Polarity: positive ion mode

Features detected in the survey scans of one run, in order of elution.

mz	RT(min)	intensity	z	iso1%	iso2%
569.594	15.85	2.4e1	-	-	-
518.468	15.85	2.2e1	-	-	-
626.680	15.85	1.6e1	-	-	-
485.362	15.85	1.3e1	-	-	-
223.996	15.86	4.5e1	-	-	-
512.527	15.86	3.1e1	-	-	-
561.520	15.86	2.0e1	-	-	-
610.635	15.86	4.7e1	-	-	-
145.965	15.86	2.3e1	-	-	-
648.649	15.87	3.6e1	-	-	-
526.547	15.87	3.4e1	-	-	-
689.661	15.87	1.0e1	-	-	-
724.667	15.87	7.1e0	-	-	-
674.650	15.88	2.7e1	-	-	-
633.620	15.88	2.5e1	-	-	-
677.664	15.88	1.9e1	-	-	-
614.480	15.88	1.4e1	-	-	-
124.088	15.88	7.7e0	-	-	-
646.624	15.89	3.9e1	-	-	-
639.671	15.89	2.8e1	-	-	-
670.641	15.89	2.1e1	-	-	-
532.494	15.89	1.8e1	-	-	-
142.999	15.89	1.8e1	-	-	-
521.487	15.89	1.7e1	-	-	-
645.605	15.89	1.6e1	-	-	-
614.589	15.90	3.3e1	-	-	-
603.570	15.90	2.7e1	-	-	-
406.330	15.90	2.6e1	-	-	-
113.966	15.90	2.0e1	-	-	-
570.597	15.90	2.0e1	-	-	-
732.707	15.90	1.3e1	-	-	-
744.648	15.90	8.1e0	-	-	-
619.444	15.90	6.1e0	-	-	-
596.605	15.91	4.6e1	-	-	-
553.548	15.91	3.7e1	-	-	-
591.560	15.91	3.1e1	-	-	-
103.960	15.91	2.6e1	-	-	-
616.589	15.91	3.7e1	-	-	-
658.617	15.91	3.3e1	-	-	-
577.546	15.91	2.8e1	-	-	-
